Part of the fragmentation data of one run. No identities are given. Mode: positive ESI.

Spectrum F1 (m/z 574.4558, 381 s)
506.2605	100,
504.2465	39,
507.2626	28,
508.2619	28,
505.2492	17,
164.1060	16,
526.2316	10,
192.0999	7,
210.1090	7,
292.2322	7,
491.3924	6,
509.2631	6,
546.1777	6,
214.0878	6,
239.0585	5,
486.2434	5,
444.2301	5,
133.0999	5

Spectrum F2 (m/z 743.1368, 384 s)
501.2412	100,
502.2417	94,
501.7428	60,
502.7419	43,
503.2401	29,
460.1937	12,
503.7419	12,
270.1148	9,
261.1103	7,
390.2188	6,
471.2263	6,
471.7311	5,
504.2439	5,
450.2433	5,
462.1917	5,
461.1912	4,
472.2309	4,
455.2178	4

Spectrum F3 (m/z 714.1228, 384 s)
472.2363	100,
501.2400	93,
502.2402	77,
473.2400	71,
501.7452	66,
473.7402	58,
472.7401	43,
503.2419	39,
460.1946	27,
474.2396	27,
502.7443	26,
503.7451	25,
270.1174	24,
471.2328	15,
261.1088	15,
474.7423	13,
443.2264	12,
411.1986	12

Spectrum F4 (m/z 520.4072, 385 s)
95.0858	100,
433.2182	94,
492.1970	92,
394.2043	85,
224.1707	83,
166.0400	75,
229.0502	75,
131.0468	69

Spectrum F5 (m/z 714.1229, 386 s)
473.2433	100,
501.2456	86,
502.2450	69,
472.2438	67,
503.2456	43,
472.7419	41,
501.7465	30,
502.7411	27,
474.2385	25,
473.7366	23,
460.1921	22,
410.6956	15,
474.7405	15,
503.7485	14,
410.1953	13,
427.2137	12,
261.1079	12,
426.2106	12

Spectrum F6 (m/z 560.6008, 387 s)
542.3881	100,
543.4020	99,
164.1072	91,
259.0271	75,
157.0423	74,
452.2314	74,
274.2122	66,
390.2202	62,
468.2762	60,
332.2150	59,
518.3749	59,
207.1006	57,
528.3717	57,
502.7733	56,
447.2209	53,
450.2651	53,
452.2637	53,
273.1324	51

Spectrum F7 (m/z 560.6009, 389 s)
502.2247	100,
198.0943	64,
157.0472	59,
129.0521	54,
165.0056	50,
352.2343	50,
89.0887	49,
558.2197	48,
340.9727	46,
473.7650	46,
444.2002	45,
263.2491	44,
161.0700	43,
520.2521	43,
201.1192	41,
228.0634	41,
494.2429	41,
549.1782	39

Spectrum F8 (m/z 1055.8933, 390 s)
504.2476	100,
506.2497	42,
505.2497	33,
507.2584	12,
572.2318	8,
508.2608	7,
574.2353	6,
568.2153	5,
573.2379	5,
572.2794	4,
522.2093	4,
570.2176	3

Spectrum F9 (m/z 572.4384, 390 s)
504.2486	100,
506.2499	59,
507.2645	35,
505.2549	21,
570.2143	15,
446.2243	11,
486.2549	11,
488.2552	8,
450.2479	8,
370.2803	7,
444.2187	7,
430.2072	7,
458.7048	7,
553.2601	7,
208.0547	7,
224.0986	7,
429.7327	7,
165.9652	6

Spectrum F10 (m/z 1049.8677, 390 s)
504.2473	100,
566.2178	69,
568.2198	35,
505.2484	31,
520.2117	24,
502.2022	23,
506.2481	22,
567.2213	19,
486.2521	11,
522.2209	9,
521.2195	8,
569.2193	8,
507.2506	8,
572.2378	7,
570.2270	7,
564.2585	6,
460.1886	6,
562.2499	5

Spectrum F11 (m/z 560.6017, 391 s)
502.2326	100,
551.3427	60,
450.3011	53,
269.1768	49,
303.1877	48,
490.2654	48,
165.0078	47,
305.1520	47,
492.2575	46,
163.0785	45,
203.1274	45,
239.0586	45,
245.0583	45,
186.0603	44,
424.8913	44,
448.2386	44,
509.2848	44,
370.1080	42

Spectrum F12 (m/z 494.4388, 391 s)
466.2332	100,
492.2667	90,
491.2704	32,
450.2381	25,
378.2211	20,
467.2419	18,
147.0421	15,
448.7411	13,
131.0456	13,
183.0188	12,
236.1990	11,
242.0677	11,
402.2052	11,
182.0348	10,
224.1974	10,
202.0685	9,
404.2390	9,
200.0455	9

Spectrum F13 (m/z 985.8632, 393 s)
504.2528	100,
506.2521	62,
505.2533	54,
507.2531	12,
508.2605	5

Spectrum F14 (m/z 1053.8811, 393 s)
504.2467	100,
505.2510	40,
506.2504	27,
507.2511	10,
568.2213	9,
567.2180	7,
566.2205	7,
569.2218	6,
521.2127	5,
572.2377	5,
522.2125	5,
574.2404	5,
570.2219	4,
462.1851	4,
502.2033	4,
486.2515	3,
520.2218	3,
520.2370	3

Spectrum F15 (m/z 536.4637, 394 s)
504.2478	100,
448.2555	76,
423.3187	59,
508.2478	54,
506.2429	51,
508.2746	35,
250.2228	33,
507.2504	31,
534.2982	31,
450.2535	29,
146.0608	29,
449.2646	27,
505.2549	26,
165.0101	25,
444.2261	22,
464.1053	22,
273.1099	21,
229.1900	21

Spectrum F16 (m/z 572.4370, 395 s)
504.2484	100,
506.2523	39,
505.2501	39,
507.2550	17,
444.2175	8,
446.2507	7,
261.1746	6,
508.2687	6,
290.1895	6,
139.1129	5,
292.2268	5,
452.2494	5,
483.2901	5,
570.2418	5,
370.1862	5,
483.2158	5,
311.7585	5,
523.2662	5

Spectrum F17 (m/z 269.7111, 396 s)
262.1093	100,
223.0682	64,
228.2324	42,
235.0403	42,
174.2155	40,
207.1298	38,
232.1839	38,
223.1386	37,
251.1779	36,
160.9342	36,
192.1109	36,
252.0889	36,
131.0478	35,
212.0153	35,
240.0834	34,
241.1040	34,
246.1105	34,
262.2532	34

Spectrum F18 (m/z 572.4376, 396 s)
504.2495	100,
506.2516	37,
505.2510	25,
507.2657	19,
444.2260	11,
508.2672	10,
503.9488	5,
570.2366	5,
338.1247	5,
429.2319	5,
446.2233	5,
222.0046	5,
431.1014	4,
496.2992	4,
525.2309	4,
190.0150	4,
208.0242	4,
526.2482	4

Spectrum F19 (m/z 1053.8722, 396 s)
504.2485	100,
506.2469	42,
505.2516	27,
507.2514	13,
572.2358	11,
568.2180	9,
566.2234	8,
520.2139	8,
567.2184	7,
522.2146	6,
569.2217	5,
502.2029	5,
508.2609	5,
574.2297	4,
573.2432	4,
478.2024	4,
486.2556	4,
575.2434	4

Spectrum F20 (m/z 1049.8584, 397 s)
504.2486	100,
566.2193	56,
520.2152	33,
567.2229	31,
505.2505	30,
502.2012	28,
506.2523	25,
522.2166	20,
568.2185	20,
569.2286	14,
572.2412	13,
521.2151	9,
503.2080	9,
570.2200	9,
507.2501	8,
523.2106	7,
478.2021	7,
521.2571	7

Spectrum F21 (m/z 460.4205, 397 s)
228.2441	100,
402.4013	100,
341.1728	98,
207.1008	95,
300.9962	95,
443.7102	95,
177.0978	93,
354.2357	93,
429.2337	93,
164.1086	91,
411.4610	91,
428.7448	91,
458.7632	91,
187.0394	90,
415.2098	90,
56.0761	88,
283.3555	88,
141.0676	84

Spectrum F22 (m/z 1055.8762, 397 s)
504.2484	100,
506.2490	37,
505.2487	30,
572.2375	11,
507.2519	11,
508.2643	8,
574.2332	6,
573.2360	5,
504.3488	4,
570.2255	4,
569.2216	4,
568.2186	4

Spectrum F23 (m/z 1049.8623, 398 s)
504.2474	100,
566.2177	65,
568.2190	36,
505.2516	35,
506.2493	33,
520.2166	20,
502.2056	19,
569.2195	16,
567.2270	14,
572.2286	12,
460.1894	12,
523.2079	12,
486.2462	11,
522.2123	10,
466.2025	9,
524.2227	8,
521.2158	8,
507.2456	6

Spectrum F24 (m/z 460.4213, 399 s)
458.7584	100,
424.2731	96

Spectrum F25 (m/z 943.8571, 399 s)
504.2490	100,
460.2582	79,
506.2511	35,
462.2561	31,
505.2523	27,
461.2615	22,
507.2515	9,
463.2584	7,
508.2569	5

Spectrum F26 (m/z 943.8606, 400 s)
504.2487	100,
460.2587	74,
506.2523	44,
462.2560	29,
505.2520	27,
461.2622	23,
463.2573	8,
508.2637	8,
507.2503	7

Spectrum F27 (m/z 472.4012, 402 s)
224.0945	100,
440.2564	93,
420.2463	65,
460.1878	62,
255.1096	59,
442.2157	57,
270.1238	53,
441.2530	52,
232.0932	47,
437.2538	47,
429.1625	41,
456.2932	41,
408.2302	40,
442.2628	39,
240.1098	37,
253.1587	35,
457.2032	34,
245.1197	33

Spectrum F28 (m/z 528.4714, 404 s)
526.2650	100,
339.2557	79,
179.0122	75,
283.0943	73,
244.0789	71,
264.1865	71,
424.2286	67,
448.2318	67,
500.7368	67,
112.0709	66,
172.0760	66,
189.1653	66,
390.2218	63,
137.1366	62,
164.0640	62,
193.9851	62,
146.0383	60,
319.1268	60

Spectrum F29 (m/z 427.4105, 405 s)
394.2321	100,
392.2301	47,
170.0488	46,
171.0388	39,
393.2313	30,
169.0411	27,
395.2365	21,
168.0572	18,
172.0386	13,
148.0744	12,
188.0629	12,
359.6987	12,
186.0669	11,
396.2425	10,
172.0893	10,
424.2643	10,
123.0852	10,
117.0718	9

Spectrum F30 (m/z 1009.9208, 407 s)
504.2489	100,
505.2511	32,
506.2525	27,
505.2845	18,
507.2538	13,
508.2581	8,
528.2852	5,
522.2937	4,
524.2932	4,
536.2801	4

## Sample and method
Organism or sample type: Cyanobacteria
Instrument: maXis
Preparation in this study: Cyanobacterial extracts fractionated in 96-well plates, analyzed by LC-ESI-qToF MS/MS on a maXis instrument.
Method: LC-ESI-qToF MS/MS, maXis
Study: Cyanobacteria
